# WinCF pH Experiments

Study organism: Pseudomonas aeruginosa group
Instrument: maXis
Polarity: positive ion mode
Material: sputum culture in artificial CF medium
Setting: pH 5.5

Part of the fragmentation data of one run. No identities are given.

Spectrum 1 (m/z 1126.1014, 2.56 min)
strong (>30%): 188.0701 205.0953
medium (5-30%): 119.0655 146.0578 189.0668 190.0848 206.1004 207.1045 227.1189 243.0414 279.2016 282.2156 312.1355 471.1075 485.0940 511.1205 545.0984 624.0269 767.6732 835.0781 847.1268 849.0024 922.0076 923.0127 941.1400 943.9899 977.9108 1011.6273

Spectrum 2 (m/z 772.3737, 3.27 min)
strong (>30%): 772.3663
medium (5-30%): 129.1010 235.1027 244.1304 261.1390 281.9820 358.1966 371.1007 415.1797 461.3303 472.8393 482.8638 487.2374 512.2132 512.2269 526.8568 574.9911 584.3091 586.8923 597.3207 598.3220 659.3167 668.7007 669.1171 679.0623 687.7509 691.5565 770.2421

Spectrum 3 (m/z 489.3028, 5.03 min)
strong (>30%): 133.0678 136.0632 154.9433 168.1185 195.9672 234.9838 279.1518 310.2525 311.0057 313.8024 336.9368 345.6991 413.2633 414.2706 426.1220 452.2751 470.2850 471.0428 489.2986
medium (5-30%): 229.1576 279.1286 286.1800 350.2861 375.2094 409.0741 411.2520 431.2997 486.2852

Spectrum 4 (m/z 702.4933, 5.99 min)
strong (>30%): 288.2893
medium (5-30%): 164.9246 182.8938 262.1095 265.1692 289.2898 290.2893 297.2060 304.9180 316.3191 321.2188 323.2158 357.2096 362.2200 381.1774 405.0068 435.1592 437.1919 438.1942 457.0358 474.7163 480.3633 482.8193 504.2090
weak (<5%): 268.8951 299.1213 303.2265 420.2370

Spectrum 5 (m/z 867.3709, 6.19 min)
strong (>30%): 453.1691 454.1719
medium (5-30%): 437.1906 455.1672
weak (<5%): 157.0861 252.2852 273.1695 281.1414 350.2378 404.0160 411.1271 417.2033 438.1924 453.1142 456.1636 456.3782 462.9798 492.2303 528.9897 530.7743 545.3121 551.4987 559.0588 559.1246 587.0127 589.1530 829.2751 847.5784

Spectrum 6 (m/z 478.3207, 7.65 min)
strong (>30%): 478.3191
medium (5-30%): 126.0628 137.0966 144.0583 150.0750 156.1304 161.0947 174.1036 179.0616 184.0703 195.0772 210.0350 247.2048 255.2261 263.1433 270.1806 316.1864 328.2176 338.2873 343.2079 383.2483 423.2965 434.2597 435.2602 435.3827 449.2734 450.2835 457.2818

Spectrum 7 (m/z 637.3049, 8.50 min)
strong (>30%): 304.2614 337.0272 353.2646 393.0877 525.1794 581.2434 582.2442 637.3053
medium (5-30%): 146.0506 147.0927 147.1181 171.1190 173.1245 221.1877 228.2017 287.1324 291.1955 307.2242 309.1947 319.2451 327.2541 329.7473 336.2876 354.2735 394.0860 494.8533 495.4089 525.2847

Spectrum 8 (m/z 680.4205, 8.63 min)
strong (>30%): 184.0726 581.2401 582.2407 637.3035
medium (5-30%): 139.1103 165.1210 264.0954 295.1087 296.2640 297.8983 321.2510 326.2041 328.2897 337.0175 376.3150 377.2596 385.3839 393.0740 433.1682 452.2543 525.1803 526.1813 544.0950 582.5790 638.3025 678.3871 678.4575 680.4215

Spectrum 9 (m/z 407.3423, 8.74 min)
strong (>30%): 407.3420
medium (5-30%): 59.0668 82.8837 86.0718 124.9981 149.0227 151.1071 152.9576 158.0990 161.0167 165.1238 182.0827 184.0713 184.0949 194.1679 195.0874 210.0123 210.1909 217.1967 238.2093 251.0507 264.2656 321.2332 359.2863 361.2636 362.3110 389.3201 405.2922

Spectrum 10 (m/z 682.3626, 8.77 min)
strong (>30%): 581.2394 582.2457 637.3049 638.3088 639.3077
medium (5-30%): 68.0093 97.0968 118.0826 147.1197 184.0705 223.1369 275.7080 283.9175 331.0258 337.0230 337.2684 351.1865 393.0851 465.2873 525.1752 526.1821 526.2492 527.1870 569.8301 583.2520 584.2523 640.3140 682.3574

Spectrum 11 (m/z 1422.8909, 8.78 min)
strong (>30%): 786.5994 787.5981 787.6629 788.6063 788.6556
medium (5-30%): 175.0940 366.1462 387.2557 417.1904 444.2250 500.3243 508.5569 735.5804 761.6202 768.5701 782.5764 789.4473 789.6093 789.6681 791.3641 793.4905 810.6381 818.6940 828.5762 837.6926 870.6666 909.5151 912.4370

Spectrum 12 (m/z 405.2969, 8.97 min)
strong (>30%): 45.9777 109.1013 120.0826 121.0298 122.0730 124.0909 125.0049 129.0736 134.1037 147.1141 159.1228 163.1475 182.0854 183.0901 184.0747 239.1058 243.2300 249.0838 250.1768 267.1019 306.2627 315.3142 347.2080 347.3339 359.2980 361.2558 361.2898 403.3162
